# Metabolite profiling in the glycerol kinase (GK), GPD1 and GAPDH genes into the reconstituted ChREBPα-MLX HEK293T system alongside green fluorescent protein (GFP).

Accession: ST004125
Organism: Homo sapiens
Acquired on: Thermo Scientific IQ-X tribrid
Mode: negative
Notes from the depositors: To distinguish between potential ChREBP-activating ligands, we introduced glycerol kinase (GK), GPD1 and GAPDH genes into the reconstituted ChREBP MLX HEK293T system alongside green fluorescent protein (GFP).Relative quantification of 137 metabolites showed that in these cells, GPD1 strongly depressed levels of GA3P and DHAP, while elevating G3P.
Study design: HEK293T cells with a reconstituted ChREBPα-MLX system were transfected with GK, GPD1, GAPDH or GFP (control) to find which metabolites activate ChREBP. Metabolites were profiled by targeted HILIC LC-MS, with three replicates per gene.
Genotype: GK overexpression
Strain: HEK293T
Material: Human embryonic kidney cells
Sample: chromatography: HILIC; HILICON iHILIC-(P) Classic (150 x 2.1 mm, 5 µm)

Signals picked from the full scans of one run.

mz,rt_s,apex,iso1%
397.115,372,4.0e4,-
107.035,372,3.6e4,-
422.178,372,3.6e4,-
302.066,372,3.3e4,-
215.869,372,3.2e4,-
133.014,372,3.2e4,-
229.071,372,2.7e4,-
162.041,372,2.7e4,-
269.088,372,2.3e4,-
217.046,372,2.3e4,-
138.860,372,2.3e4,-
168.989,372,2.2e4,-
187.042,372,2.2e4,-
83.014,372,2.2e4,-
96.009,372,2.1e4,-
130.042,372,2.0e4,-
177.040,372,1.9e4,-
202.108,372,1.9e4,-
219.087,372,1.8e4,-
153.030,372,1.7e4,-
169.062,372,1.4e4,-
231.081,373,2.1e5,-
247.040,373,2.1e5,-
209.066,373,1.6e5,-
193.013,373,1.6e5,-
259.130,373,1.6e5,-
109.077,373,1.4e5,-
126.998,373,1.0e5,-
114.031,373,1.0e5,-
172.830,373,9.7e4,-
168.836,373,9.5e4,-
205.052,373,9.4e4,-
317.099,373,8.6e4,-
76.970,373,8.5e4,-
153.067,373,7.7e4,-
115.040,373,6.3e4,-
195.010,373,5.8e4,-
311.047,373,5.6e4,-
262.061,373,5.5e4,-
73.029,373,5.2e4,-
99.009,373,3.9e4,-
130.039,373,3.7e4,-
240.088,373,3.5e4,-
214.201,373,3.4e4,-
231.044,373,2.9e4,-
99.926,373,2.5e4,-
700.189,373,2.4e4,-
186.077,373,2.1e4,-
203.092,373,1.9e4,-
198.077,373,1.8e4,-
174.041,373,1.7e4,-
279.039,373,1.7e4,-
126.056,373,1.4e4,-
94.925,375,1.9e5,-
118.992,375,1.4e5,-
88.004,375,1.0e5,-
97.004,375,9.6e4,-
128.040,375,9.4e4,-
217.017,375,8.8e4,-
319.006,375,7.8e4,-
150.033,375,7.7e4,-
282.033,375,6.6e4,-
361.007,375,6.5e4,-
140.010,375,4.9e4,-
84.045,375,4.7e4,-
96.922,375,4.1e4,-
246.109,375,4.0e4,-
321.003,375,3.2e4,-
99.045,375,3.2e4,-
192.067,375,2.7e4,-
173.082,375,2.7e4,-
150.023,375,2.3e4,-
318.010,375,2.3e4,-
258.021,375,2.0e4,-
241.029,375,1.9e4,-
122.025,375,1.9e4,-
318.980,375,1.8e4,-
89.247,375,1.7e4,-
475.204,375,1.6e4,-
172.062,375,1.3e4,-
128.010,375,1.3e4,-
89.034,375,1.3e4,-
210.931,376,1.8e5,-
171.077,376,1.8e5,-
312.999,376,1.6e5,-
322.082,376,9.1e4,-
72.943,376,6.4e4,-
144.066,376,6.0e4,-
132.946,376,4.4e4,-
84.009,376,3.4e4,-
378.151,376,2.3e4,-
268.901,376,2.2e4,-
362.102,376,2.2e4,-
211.931,376,2.0e4,-
128.042,376,2.0e4,-
262.075,376,1.8e4,-
178.055,376,1.7e4,-
78.959,378,6.5e4,-
89.970,378,3.2e4,-
130.889,378,2.0e4,-
